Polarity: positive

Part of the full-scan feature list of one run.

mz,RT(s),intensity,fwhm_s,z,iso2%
303.891,488,9.1e0,5,-,-
242.886,488,7.7e0,3,-,-
113.017,490,1.0e1,3,-,-
115.964,490,2.4e1,14,-,-
112.960,490,1.6e1,3,-,-
114.973,490,1.1e1,5,-,-
130.015,490,1.0e1,6,-,-
100.509,491,2.2e1,21,-,-
102.095,491,1.3e1,6,-,-
154.994,492,2.1e1,10,-,-
186.959,492,5.5e1,7,-,-
111.521,493,2.0e1,7,-,-
159.967,494,1.7e1,6,-,-
184.982,494,1.6e1,7,-,-
139.019,495,9.1e0,2,-,-
229.200,496,9.1e0,6,-,-
485.292,496,8.1e0,5,-,-
467.284,497,1.2e1,4,-,-
258.890,497,1.2e1,11,-,-
139.988,498,2.3e1,7,-,-
112.962,498,1.5e1,4,-,-
157.997,498,1.5e1,6,-,-
169.977,500,1.4e1,6,-,-
241.883,500,2.0e1,5,-,-
182.985,501,1.8e1,5,-,-
115.962,502,1.9e1,5,-,-
100.011,502,8.1e0,6,-,-
139.986,503,2.1e1,4,-,-
158.002,503,1.2e1,5,-,-
331.212,504,1.2e1,3,-,-
186.956,505,5.1e1,15,-,-
143.960,505,1.6e1,8,-,-
117.957,506,2.0e1,4,-,-
110.017,506,2.9e1,19,-,-
467.279,507,1.0e1,4,-,-
112.515,508,1.2e1,6,-,-
111.985,509,2.0e1,4,-,-
102.091,510,1.1e1,6,-,-
125.973,510,7.9e0,4,-,-
265.107,511,2.0e1,4,-,-
158.005,511,1.9e1,7,-,-
149.955,511,7.3e0,5,-,-
113.011,512,1.0e1,5,-,-
169.976,512,2.0e1,4,-,-
154.987,513,1.9e1,6,-,-
111.522,514,1.5e1,10,-,-
153.977,514,1.0e1,6,-,-
100.506,514,2.4e1,8,-,-
169.978,516,2.3e1,7,-,-
159.961,516,1.9e1,4,-,-
158.000,516,1.8e1,6,-,-
112.959,516,1.9e1,13,-,-
143.964,516,1.3e1,4,-,-
113.018,516,1.0e1,5,-,-
201.005,517,1.1e1,8,-,-
113.013,518,9.1e0,3,-,-
100.013,518,8.1e0,3,-,-
117.935,518,7.3e0,5,-,-
142.965,519,1.4e1,5,-,-
147.965,519,9.2e0,5,-,-
117.964,520,8.3e0,4,-,-
171.993,520,1.6e1,8,-,-
117.959,520,9.1e0,5,-,-
139.986,521,2.9e1,12,-,-
158.003,522,2.2e1,6,-,-
185.989,522,8.1e0,3,-,-
156.963,524,8.0e0,3,-,-
111.983,525,2.8e1,10,-,-
143.961,525,2.0e1,6,-,-
241.888,525,2.2e1,8,-,-
128.952,526,6.2e1,24,-,-
114.968,527,1.4e1,4,-,-
102.092,527,1.0e1,5,-,-
258.891,528,1.3e1,6,-,-
115.964,528,2.3e1,12,-,-
140.995,528,1.4e1,5,-,-
130.009,529,1.3e1,6,-,-
145.927,529,1.1e1,7,-,-
184.985,529,1.9e1,10,-,-
111.519,530,2.1e1,15,-,-
112.515,530,1.2e1,8,-,-
241.884,531,2.2e1,10,-,-
182.981,532,2.3e1,5,-,-
139.989,532,2.2e1,6,-,-
159.964,532,1.7e1,8,-,-
140.956,532,8.4e0,7,-,-
111.522,533,1.5e1,6,-,-
100.013,533,9.8e0,6,-,-
334.230,534,1.2e1,4,-,-
115.967,534,3.0e1,2,-,-
171.996,534,1.5e1,5,-,-
141.000,534,1.0e1,7,-,-
186.957,535,4.9e1,4,-,-
110.517,536,8.1e0,6,-,-
199.988,537,8.1e0,9,-,-
111.982,537,2.9e1,8,-,-
112.959,537,1.9e1,12,-,-
169.976,537,1.4e1,9,-,-
113.015,538,1.3e1,8,-,-
130.009,538,9.1e0,6,-,-
